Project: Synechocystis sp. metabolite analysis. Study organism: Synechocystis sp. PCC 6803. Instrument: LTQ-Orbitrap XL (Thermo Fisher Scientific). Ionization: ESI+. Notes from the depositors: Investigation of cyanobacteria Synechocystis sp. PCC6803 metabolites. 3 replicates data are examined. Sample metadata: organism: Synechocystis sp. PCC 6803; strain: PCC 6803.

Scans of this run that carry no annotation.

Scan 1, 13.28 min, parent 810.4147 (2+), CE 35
| m/z | rel. int. |
|---|---|
| 609.2806 | 80 |
| 665.8426 | 24 |
| 666.3434 | 19 |
| 666.8459 | 7 |
| 679.8400 | 72 |
| 680.3415 | 55 |
| 680.8423 | 19 |
| 681.3447 | 5 |
| 722.3844 | 17 |
| 722.8865 | 14 |
| 723.3870 | 6 |
| 727.8735 | 4 |
| 736.3823 | 100 |
| 736.8827 | 69 |
| 737.3848 | 24 |
| 737.8873 | 5 |
| 787.9047 | 15 |
| 788.4066 | 11 |
| 793.3937 | 7 |
| 994.4871 | 8 |
| 1065.5231 | 14 |
| 1066.5261 | 8 |
| 1164.5916 | 34 |
| 1165.5957 | 22 |
| 1166.5988 | 7 |
| 1221.6130 | 16 |
| 1222.6178 | 12 |
| 1223.6168 | 5 |

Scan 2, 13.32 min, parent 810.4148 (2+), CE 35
| m/z | rel. int. |
|---|---|
| 609.2806 | 84 |
| 665.8423 | 34 |
| 666.3438 | 25 |
| 666.8455 | 10 |
| 679.8400 | 88 |
| 680.3416 | 68 |
| 680.8420 | 26 |
| 681.3443 | 8 |
| 722.3845 | 21 |
| 722.8864 | 17 |
| 723.3882 | 7 |
| 727.8740 | 6 |
| 736.3823 | 100 |
| 736.8827 | 77 |
| 737.3845 | 35 |
| 737.8865 | 8 |
| 787.9046 | 14 |
| 788.4062 | 11 |
| 793.3942 | 7 |
| 994.4865 | 10 |
| 1065.5236 | 19 |
| 1066.5256 | 11 |
| 1164.5914 | 45 |
| 1165.5958 | 29 |
| 1166.5984 | 10 |
| 1221.6135 | 27 |
| 1222.6173 | 18 |
| 1223.6183 | 6 |

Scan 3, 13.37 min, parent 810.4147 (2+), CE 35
| m/z | rel. int. |
|---|---|
| 609.2806 | 78 |
| 665.8421 | 27 |
| 666.3433 | 22 |
| 666.8453 | 8 |
| 679.8398 | 76 |
| 680.3415 | 59 |
| 680.8420 | 21 |
| 681.3452 | 6 |
| 722.3843 | 18 |
| 722.8861 | 16 |
| 723.3875 | 6 |
| 727.8740 | 6 |
| 736.3821 | 100 |
| 736.8824 | 71 |
| 737.3845 | 26 |
| 737.8867 | 6 |
| 787.9050 | 14 |
| 788.4060 | 12 |
| 793.3923 | 7 |
| 994.4866 | 8 |
| 1065.5233 | 16 |
| 1066.5253 | 9 |
| 1164.5911 | 37 |
| 1165.5951 | 24 |
| 1166.5978 | 8 |
| 1221.6129 | 18 |
| 1222.6177 | 14 |
| 1223.6178 | 5 |

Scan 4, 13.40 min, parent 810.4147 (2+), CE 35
| m/z | rel. int. |
|---|---|
| 609.2806 | 100 |
| 665.8424 | 22 |
| 666.3438 | 19 |
| 666.8456 | 8 |
| 679.8399 | 71 |
| 680.3415 | 56 |
| 680.8423 | 19 |
| 722.3843 | 17 |
| 722.8862 | 14 |
| 723.3875 | 6 |
| 727.3772 | 4 |
| 727.8731 | 5 |
| 736.3821 | 99 |
| 736.8826 | 71 |
| 737.3848 | 23 |
| 787.9047 | 15 |
| 788.4060 | 11 |
| 792.8972 | 4 |
| 793.3936 | 7 |
| 994.4869 | 7 |
| 1065.5233 | 14 |
| 1066.5248 | 8 |
| 1164.5916 | 34 |
| 1165.5957 | 21 |
| 1166.5990 | 7 |
| 1221.6133 | 16 |
| 1222.6180 | 12 |
| 1223.6174 | 4 |

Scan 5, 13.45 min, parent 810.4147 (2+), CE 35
| m/z | rel. int. |
|---|---|
| 609.2806 | 84 |
| 665.8422 | 23 |
| 666.3433 | 19 |
| 666.8451 | 7 |
| 679.8399 | 70 |
| 680.3416 | 54 |
| 680.8422 | 19 |
| 722.3843 | 17 |
| 722.8860 | 14 |
| 723.3874 | 5 |
| 727.8729 | 5 |
| 736.3821 | 100 |
| 736.8827 | 68 |
| 737.3848 | 25 |
| 787.9048 | 17 |
| 788.4064 | 11 |
| 788.9070 | 5 |
| 793.3930 | 7 |
| 793.8933 | 4 |
| 994.4873 | 7 |
| 1065.5231 | 14 |
| 1066.5264 | 8 |
| 1164.5917 | 34 |
| 1165.5952 | 21 |
| 1166.5990 | 6 |
| 1221.6133 | 15 |
| 1222.6173 | 12 |
| 1223.6191 | 4 |

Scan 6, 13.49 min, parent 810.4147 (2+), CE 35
| m/z | rel. int. |
|---|---|
| 609.2806 | 100 |
| 665.8423 | 19 |
| 666.3434 | 16 |
| 666.8453 | 6 |
| 679.8398 | 62 |
| 680.3415 | 49 |
| 680.8419 | 17 |
| 722.3844 | 16 |
| 722.8862 | 12 |
| 723.3870 | 5 |
| 727.8745 | 5 |
| 736.3820 | 90 |
| 736.8825 | 61 |
| 737.3845 | 21 |
| 787.9046 | 14 |
| 788.4059 | 10 |
| 788.9078 | 4 |
| 792.8977 | 4 |
| 793.3929 | 6 |
| 994.4872 | 7 |
| 1065.5227 | 13 |
| 1066.5255 | 7 |
| 1164.5912 | 29 |
| 1165.5955 | 19 |
| 1166.5991 | 6 |
| 1221.6130 | 14 |
| 1222.6166 | 10 |
| 1223.6147 | 4 |

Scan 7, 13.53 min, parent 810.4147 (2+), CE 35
| m/z | rel. int. |
|---|---|
| 609.2806 | 94 |
| 665.8422 | 22 |
| 666.3434 | 19 |
| 666.8452 | 7 |
| 679.8399 | 72 |
| 680.3415 | 54 |
| 680.8420 | 19 |
| 722.3842 | 17 |
| 722.8864 | 14 |
| 723.3882 | 6 |
| 727.8743 | 5 |
| 736.3821 | 100 |
| 736.8826 | 66 |
| 737.3847 | 24 |
| 737.8874 | 4 |
| 787.9047 | 15 |
| 788.4066 | 11 |
| 792.8967 | 4 |
| 793.3929 | 8 |
| 994.4865 | 7 |
| 1065.5229 | 13 |
| 1066.5266 | 8 |
| 1164.5911 | 35 |
| 1165.5957 | 20 |
| 1166.5981 | 7 |
| 1221.6129 | 15 |
| 1222.6174 | 12 |
| 1223.6207 | 5 |

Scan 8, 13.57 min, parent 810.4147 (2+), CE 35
| m/z | rel. int. |
|---|---|
| 609.2806 | 100 |
| 665.8423 | 24 |
| 666.3433 | 20 |
| 666.8455 | 8 |
| 679.8398 | 73 |
| 680.3416 | 57 |
| 680.8421 | 20 |
| 681.3435 | 5 |
| 722.3845 | 18 |
| 722.8860 | 14 |
| 723.3886 | 5 |
| 727.8735 | 6 |
| 736.3820 | 99 |
| 736.8826 | 68 |
| 737.3845 | 25 |
| 737.8866 | 5 |
| 787.9047 | 16 |
| 788.4066 | 10 |
| 793.3936 | 7 |
| 994.4868 | 8 |
| 1065.5225 | 15 |
| 1066.5260 | 9 |
| 1164.5911 | 35 |
| 1165.5957 | 22 |
| 1166.5977 | 7 |
| 1221.6125 | 17 |
| 1222.6166 | 13 |
| 1223.6194 | 5 |

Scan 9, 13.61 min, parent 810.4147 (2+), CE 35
| m/z | rel. int. |
|---|---|
| 308.1717 | 4 |
| 609.2806 | 100 |
| 665.8420 | 19 |
| 666.3437 | 15 |
| 666.8451 | 5 |
| 679.8397 | 60 |
| 680.3414 | 45 |
| 680.8417 | 17 |
| 722.3840 | 14 |
| 722.8857 | 11 |
| 723.3872 | 4 |
| 727.8754 | 4 |
| 736.3819 | 86 |
| 736.8825 | 61 |
| 737.3846 | 21 |
| 787.9048 | 14 |
| 788.4057 | 10 |
| 788.9073 | 4 |
| 793.3942 | 6 |
| 793.8934 | 4 |
| 994.4874 | 6 |
| 1065.5228 | 12 |
| 1066.5260 | 7 |
| 1164.5913 | 27 |
| 1165.5957 | 18 |
| 1166.5978 | 6 |
| 1221.6123 | 13 |
| 1222.6174 | 9 |

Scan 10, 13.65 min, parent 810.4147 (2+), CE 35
| m/z | rel. int. |
|---|---|
| 609.2806 | 64 |
| 665.8425 | 27 |
| 666.3436 | 20 |
| 666.8458 | 8 |
| 679.8401 | 79 |
| 680.3418 | 57 |
| 680.8420 | 20 |
| 681.3452 | 6 |
| 722.3845 | 18 |
| 722.8865 | 16 |
| 723.3874 | 7 |
| 727.8738 | 5 |
| 736.3823 | 100 |
| 736.8828 | 68 |
| 737.3847 | 27 |
| 737.8865 | 6 |
| 787.9056 | 15 |
| 788.4064 | 11 |
| 793.3934 | 7 |
| 994.4870 | 8 |
| 1065.5231 | 16 |
| 1066.5259 | 9 |
| 1164.5918 | 37 |
| 1165.5961 | 24 |
| 1166.5994 | 8 |
| 1221.6136 | 20 |
| 1222.6173 | 14 |
| 1223.6173 | 6 |

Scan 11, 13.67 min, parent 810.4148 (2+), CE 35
| m/z | rel. int. |
|---|---|
| 609.2806 | 100 |
| 665.8422 | 22 |
| 666.3436 | 18 |
| 666.8456 | 7 |
| 679.8399 | 68 |
| 680.3415 | 53 |
| 680.8421 | 18 |
| 722.3841 | 16 |
| 722.8859 | 14 |
| 723.3873 | 5 |
| 727.8740 | 5 |
| 736.3821 | 98 |
| 736.8825 | 65 |
| 737.3846 | 23 |
| 787.9045 | 15 |
| 788.4066 | 10 |
| 788.9073 | 5 |
| 793.3925 | 6 |
| 793.8919 | 4 |
| 994.4866 | 7 |
| 1065.5227 | 13 |
| 1066.5249 | 8 |
| 1164.5909 | 32 |
| 1165.5956 | 20 |
| 1166.5980 | 6 |
| 1221.6128 | 14 |
| 1222.6180 | 11 |
| 1223.6167 | 4 |

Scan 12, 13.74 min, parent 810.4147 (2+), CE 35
| m/z | rel. int. |
|---|---|
| 609.2806 | 97 |
| 665.8422 | 24 |
| 666.3433 | 20 |
| 666.8458 | 8 |
| 679.8398 | 72 |
| 680.3415 | 57 |
| 680.8420 | 22 |
| 681.3443 | 5 |
| 722.3842 | 19 |
| 722.8862 | 14 |
| 723.3875 | 6 |
| 727.8730 | 6 |
| 736.3821 | 100 |
| 736.8826 | 69 |
| 737.3845 | 26 |
| 787.9047 | 15 |
| 788.4063 | 11 |
| 788.9067 | 5 |
| 793.3928 | 7 |
| 994.4874 | 7 |
| 1065.5223 | 15 |
| 1066.5253 | 9 |
| 1164.5912 | 36 |
| 1165.5950 | 23 |
| 1166.5990 | 8 |
| 1221.6127 | 18 |
| 1222.6171 | 13 |
| 1223.6171 | 5 |

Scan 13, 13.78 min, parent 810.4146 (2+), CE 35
| m/z | rel. int. |
|---|---|
| 609.2806 | 84 |
| 665.8422 | 27 |
| 666.3437 | 22 |
| 666.8453 | 9 |
| 679.8400 | 78 |
| 680.3416 | 59 |
| 680.8422 | 22 |
| 681.3453 | 5 |
| 722.3845 | 20 |
| 722.8863 | 15 |
| 723.3882 | 6 |
| 727.8735 | 6 |
| 736.3823 | 100 |
| 736.8826 | 71 |
| 737.3846 | 27 |
| 737.8877 | 6 |
| 787.9052 | 16 |
| 788.4067 | 11 |
| 793.3932 | 8 |
| 994.4868 | 8 |
| 1065.5232 | 16 |
| 1066.5265 | 9 |
| 1164.5914 | 38 |
| 1165.5957 | 25 |
| 1166.5980 | 8 |
| 1221.6133 | 20 |
| 1222.6176 | 15 |
| 1223.6160 | 5 |

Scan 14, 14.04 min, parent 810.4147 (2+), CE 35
| m/z | rel. int. |
|---|---|
| 609.2806 | 77 |
| 665.8424 | 23 |
| 666.3433 | 20 |
| 666.8452 | 8 |
| 679.8400 | 71 |
| 680.3415 | 56 |
| 680.8421 | 19 |
| 681.3446 | 5 |
| 722.3842 | 18 |
| 722.8861 | 15 |
| 723.3874 | 5 |
| 727.8737 | 5 |
| 736.3821 | 100 |
| 736.8826 | 68 |
| 737.3846 | 25 |
| 737.8862 | 5 |
| 787.9045 | 15 |
| 788.4061 | 10 |
| 793.3937 | 6 |
| 994.4858 | 7 |
| 1065.5228 | 15 |
| 1066.5254 | 8 |
| 1164.5914 | 34 |
| 1165.5952 | 22 |
| 1166.5984 | 8 |
| 1221.6123 | 17 |
| 1222.6172 | 12 |
| 1223.6193 | 5 |

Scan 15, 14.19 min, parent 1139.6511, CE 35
| m/z | rel. int. |
|---|---|
| 609.2806 | 11 |
| 914.5152 | 2 |
| 1010.5728 | 6 |
| 1011.5765 | 4 |
| 1053.6171 | 5 |
| 1054.6194 | 4 |
| 1081.6105 | 100 |
| 1082.6130 | 65 |
| 1083.6139 | 24 |
| 1111.6578 | 3 |
| 1121.6414 | 39 |
| 1122.6432 | 26 |
| 1123.6462 | 11 |

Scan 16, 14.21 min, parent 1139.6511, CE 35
| m/z | rel. int. |
|---|---|
| 609.2806 | 11 |
| 914.5144 | 2 |
| 1010.5722 | 6 |
| 1011.5756 | 4 |
| 1053.6166 | 4 |
| 1054.6191 | 3 |
| 1081.6104 | 100 |
| 1082.6129 | 63 |
| 1083.6136 | 28 |
| 1084.6193 | 2 |
| 1111.6567 | 3 |
| 1121.6411 | 38 |
| 1122.6429 | 26 |
| 1123.6459 | 12 |

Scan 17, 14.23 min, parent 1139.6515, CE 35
| m/z | rel. int. |
|---|---|
| 609.2806 | 13 |
| 914.5155 | 2 |
| 1010.5729 | 6 |
| 1011.5762 | 4 |
| 1053.6166 | 4 |
| 1054.6189 | 3 |
| 1081.6105 | 100 |
| 1082.6129 | 63 |
| 1083.6150 | 10 |
| 1111.6587 | 3 |
| 1121.6414 | 38 |
| 1122.6433 | 25 |
| 1123.6470 | 4 |

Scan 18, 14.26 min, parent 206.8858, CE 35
| m/z | rel. int. |
|---|---|
| 122.9245 | 100 |

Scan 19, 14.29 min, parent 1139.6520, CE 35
| m/z | rel. int. |
|---|---|
| 609.2806 | 10 |
| 914.5156 | 2 |
| 1010.5721 | 6 |
| 1011.5764 | 4 |
| 1053.6162 | 5 |
| 1054.6190 | 4 |
| 1081.6101 | 100 |
| 1082.6127 | 65 |
| 1083.6135 | 23 |
| 1111.6570 | 3 |
| 1121.6411 | 38 |
| 1122.6428 | 26 |
| 1123.6459 | 10 |

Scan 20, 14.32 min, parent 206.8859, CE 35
| m/z | rel. int. |
|---|---|
| 122.9245 | 100 |

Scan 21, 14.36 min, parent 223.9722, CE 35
| m/z | rel. int. |
|---|---|
| 94.9297 | 6 |
| 205.9617 | 100 |
| 206.9459 | 20 |

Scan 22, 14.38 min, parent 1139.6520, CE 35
| m/z | rel. int. |
|---|---|
| 609.2806 | 12 |
| 914.5147 | 2 |
| 1010.5722 | 6 |
| 1011.5761 | 4 |
| 1053.6167 | 5 |
| 1054.6201 | 3 |
| 1081.6101 | 100 |
| 1082.6125 | 63 |
| 1083.6143 | 8 |
| 1111.6589 | 3 |
| 1121.6410 | 39 |
| 1122.6429 | 26 |
| 1123.6448 | 4 |

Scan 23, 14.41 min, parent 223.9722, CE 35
| m/z | rel. int. |
|---|---|
| 94.9296 | 6 |
| 205.9617 | 100 |
| 206.9458 | 20 |

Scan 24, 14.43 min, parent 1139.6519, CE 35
| m/z | rel. int. |
|---|---|
| 609.2806 | 11 |
| 914.5154 | 2 |
| 1010.5723 | 6 |
| 1011.5765 | 4 |
| 1053.6160 | 5 |
| 1054.6190 | 3 |
| 1081.6101 | 100 |
| 1082.6125 | 65 |
| 1083.6140 | 14 |
| 1111.6569 | 3 |
| 1121.6410 | 38 |
| 1122.6428 | 27 |
| 1123.6453 | 6 |

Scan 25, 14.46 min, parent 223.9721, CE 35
| m/z | rel. int. |
|---|---|
| 94.9296 | 6 |
| 205.9616 | 100 |
| 206.9458 | 20 |

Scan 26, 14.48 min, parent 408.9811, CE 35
| m/z | rel. int. |
|---|---|
| 235.1805 | 10 |
| 261.9278 | 100 |
| 262.9313 | 3 |

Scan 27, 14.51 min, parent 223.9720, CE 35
| m/z | rel. int. |
|---|---|
| 94.9296 | 6 |
| 205.9616 | 100 |
| 206.9458 | 20 |

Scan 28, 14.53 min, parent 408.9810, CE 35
| m/z | rel. int. |
|---|---|
| 235.1805 | 11 |
| 261.9278 | 100 |

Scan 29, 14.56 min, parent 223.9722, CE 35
| m/z | rel. int. |
|---|---|
| 94.9297 | 6 |
| 205.9618 | 100 |
| 206.9459 | 20 |

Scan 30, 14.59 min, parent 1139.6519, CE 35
| m/z | rel. int. |
|---|---|
| 609.2806 | 14 |
| 914.5153 | 2 |
| 1010.5720 | 6 |
| 1011.5757 | 4 |
| 1053.6162 | 5 |
| 1054.6193 | 3 |
| 1081.6102 | 100 |
| 1082.6125 | 63 |
| 1083.6139 | 14 |
| 1111.6580 | 3 |
| 1112.6593 | 2 |
| 1121.6411 | 38 |
| 1122.6429 | 27 |
| 1123.6464 | 6 |

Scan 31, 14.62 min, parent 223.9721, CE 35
| m/z | rel. int. |
|---|---|
| 94.9297 | 6 |
| 205.9619 | 100 |
| 206.9460 | 20 |

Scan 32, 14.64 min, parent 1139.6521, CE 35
| m/z | rel. int. |
|---|---|
| 609.2806 | 15 |
| 914.5157 | 2 |
| 1010.5726 | 6 |
| 1011.5764 | 4 |
| 1053.6165 | 5 |
| 1054.6201 | 3 |
| 1081.6102 | 100 |
| 1082.6129 | 63 |
| 1083.6136 | 19 |
| 1111.6573 | 3 |
| 1121.6412 | 38 |
| 1122.6431 | 26 |
| 1123.6461 | 8 |

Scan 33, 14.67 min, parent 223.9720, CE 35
| m/z | rel. int. |
|---|---|
| 94.9297 | 5 |
| 205.9617 | 100 |
| 206.9458 | 20 |

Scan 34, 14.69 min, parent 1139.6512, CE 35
| m/z | rel. int. |
|---|---|
| 609.2806 | 12 |
| 914.5150 | 2 |
| 1010.5727 | 6 |
| 1011.5762 | 4 |
| 1053.6161 | 5 |
| 1054.6189 | 4 |
| 1081.6102 | 100 |
| 1082.6128 | 65 |
| 1083.6135 | 26 |
| 1111.6569 | 3 |
| 1112.6594 | 2 |
| 1121.6412 | 38 |
| 1122.6429 | 26 |
| 1123.6460 | 11 |

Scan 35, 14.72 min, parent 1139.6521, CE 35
| m/z | rel. int. |
|---|---|
| 609.2806 | 16 |
| 914.5150 | 2 |
| 1010.5731 | 6 |
| 1011.5771 | 4 |
| 1053.6171 | 5 |
| 1054.6196 | 3 |
| 1081.6105 | 100 |
| 1082.6130 | 63 |
| 1083.6140 | 19 |
| 1111.6576 | 3 |
| 1121.6415 | 39 |
| 1122.6432 | 26 |
| 1123.6462 | 8 |

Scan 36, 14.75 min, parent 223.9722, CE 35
| m/z | rel. int. |
|---|---|
| 94.9297 | 6 |
| 205.9618 | 100 |
| 206.9459 | 19 |

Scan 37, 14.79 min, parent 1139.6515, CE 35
| m/z | rel. int. |
|---|---|
| 609.2806 | 16 |
| 914.5162 | 2 |
| 1010.5728 | 6 |
| 1011.5765 | 4 |
| 1053.6165 | 5 |
| 1054.6198 | 3 |
| 1081.6105 | 100 |
| 1082.6130 | 63 |
| 1083.6143 | 18 |
| 1111.6567 | 3 |
| 1121.6415 | 38 |
| 1122.6433 | 25 |
| 1123.6464 | 7 |

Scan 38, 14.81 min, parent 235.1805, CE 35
| m/z | rel. int. |
|---|---|
| 86.0964 | 100 |
| 235.1805 | 34 |

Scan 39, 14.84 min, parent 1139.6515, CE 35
| m/z | rel. int. |
|---|---|
| 609.2806 | 17 |
| 914.5152 | 2 |
| 1010.5728 | 6 |
| 1011.5770 | 4 |
| 1053.6167 | 5 |
| 1054.6195 | 3 |
| 1081.6104 | 100 |
| 1082.6129 | 63 |
| 1083.6144 | 17 |
| 1111.6571 | 3 |
| 1112.6603 | 2 |
| 1121.6412 | 39 |
| 1122.6433 | 26 |
| 1123.6462 | 7 |

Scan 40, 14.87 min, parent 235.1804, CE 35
| m/z | rel. int. |
|---|---|
| 86.0964 | 100 |
| 235.1805 | 54 |

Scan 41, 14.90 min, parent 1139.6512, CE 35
| m/z | rel. int. |
|---|---|
| 609.2806 | 16 |
| 914.5150 | 2 |
| 1010.5726 | 6 |
| 1011.5767 | 4 |
| 1053.6163 | 5 |
| 1054.6195 | 3 |
| 1081.6104 | 100 |
| 1082.6128 | 62 |
| 1083.6143 | 18 |
| 1111.6577 | 3 |
| 1121.6412 | 38 |
| 1122.6432 | 26 |
| 1123.6458 | 7 |

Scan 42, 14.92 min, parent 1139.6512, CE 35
| m/z | rel. int. |
|---|---|
| 609.2806 | 17 |
| 1010.5725 | 6 |
| 1011.5756 | 4 |
| 1053.6162 | 4 |
| 1054.6200 | 3 |
| 1081.6104 | 100 |
| 1082.6129 | 64 |
| 1083.6138 | 28 |
| 1111.6565 | 3 |
| 1112.6602 | 2 |
| 1121.6414 | 39 |
| 1122.6432 | 26 |
| 1123.6464 | 12 |

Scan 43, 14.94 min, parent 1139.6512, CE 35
| m/z | rel. int. |
|---|---|
| 609.2806 | 13 |
| 879.4783 | 2 |
| 914.5153 | 2 |
| 1010.5727 | 6 |
| 1011.5756 | 4 |
| 1053.6165 | 5 |
| 1054.6196 | 4 |
| 1081.6104 | 100 |
| 1082.6130 | 64 |
| 1083.6135 | 28 |
| 1084.6187 | 3 |
| 1111.6576 | 3 |
| 1121.6415 | 38 |
| 1122.6432 | 26 |
| 1123.6459 | 12 |

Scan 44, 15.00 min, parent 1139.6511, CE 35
| m/z | rel. int. |
|---|---|
| 609.2806 | 19 |
| 914.5150 | 2 |
| 1010.5726 | 6 |
| 1011.5764 | 4 |
| 1053.6167 | 4 |
| 1054.6188 | 4 |
| 1081.6104 | 100 |
| 1082.6129 | 63 |
| 1083.6138 | 20 |
| 1111.6573 | 3 |
| 1121.6414 | 38 |
| 1122.6431 | 25 |
| 1123.6462 | 8 |

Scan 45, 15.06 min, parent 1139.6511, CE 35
| m/z | rel. int. |
|---|---|
| 609.2806 | 18 |
| 914.5155 | 2 |
| 1010.5726 | 6 |
| 1011.5764 | 4 |
| 1053.6165 | 5 |
| 1054.6201 | 4 |
| 1081.6104 | 100 |
| 1082.6128 | 63 |
| 1083.6145 | 17 |
| 1111.6572 | 3 |
| 1112.6595 | 2 |
| 1121.6412 | 38 |
| 1122.6433 | 26 |
| 1123.6464 | 7 |

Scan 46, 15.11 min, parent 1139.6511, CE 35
| m/z | rel. int. |
|---|---|
| 609.2806 | 15 |
| 879.4789 | 2 |
| 914.5150 | 3 |
| 1010.5723 | 6 |
| 1011.5760 | 4 |
| 1053.6165 | 5 |
| 1054.6198 | 4 |
| 1081.6104 | 100 |
| 1082.6130 | 64 |
| 1083.6136 | 28 |
| 1111.6573 | 3 |
| 1121.6414 | 39 |
| 1122.6431 | 26 |
| 1123.6462 | 12 |

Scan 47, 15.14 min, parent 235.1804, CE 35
| m/z | rel. int. |
|---|---|
| 86.0964 | 100 |
| 235.1805 | 51 |

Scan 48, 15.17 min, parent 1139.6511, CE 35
| m/z | rel. int. |
|---|---|
| 609.2806 | 19 |
| 914.5156 | 2 |
| 1010.5721 | 6 |
| 1011.5762 | 4 |
| 1053.6166 | 5 |
| 1054.6199 | 3 |
| 1081.6105 | 100 |
| 1082.6129 | 62 |
| 1083.6141 | 21 |
| 1111.6570 | 3 |
| 1112.6605 | 2 |
| 1121.6412 | 38 |
| 1122.6433 | 25 |
| 1123.6461 | 9 |

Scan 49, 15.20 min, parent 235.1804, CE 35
| m/z | rel. int. |
|---|---|
| 86.0964 | 100 |
| 235.1805 | 50 |

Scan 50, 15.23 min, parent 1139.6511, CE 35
| m/z | rel. int. |
|---|---|
| 609.2806 | 14 |
| 914.5155 | 3 |
| 1010.5723 | 6 |
| 1011.5767 | 5 |
| 1012.5776 | 2 |
| 1053.6171 | 5 |
| 1054.6191 | 4 |
| 1055.6199 | 2 |
| 1081.6104 | 100 |
| 1082.6128 | 68 |
| 1083.6134 | 30 |
| 1084.6188 | 3 |
| 1111.6576 | 3 |
| 1112.6597 | 2 |
| 1121.6412 | 38 |
| 1122.6428 | 28 |
| 1123.6460 | 12 |

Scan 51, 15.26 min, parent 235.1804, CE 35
| m/z | rel. int. |
|---|---|
| 86.0964 | 100 |
| 235.1805 | 44 |
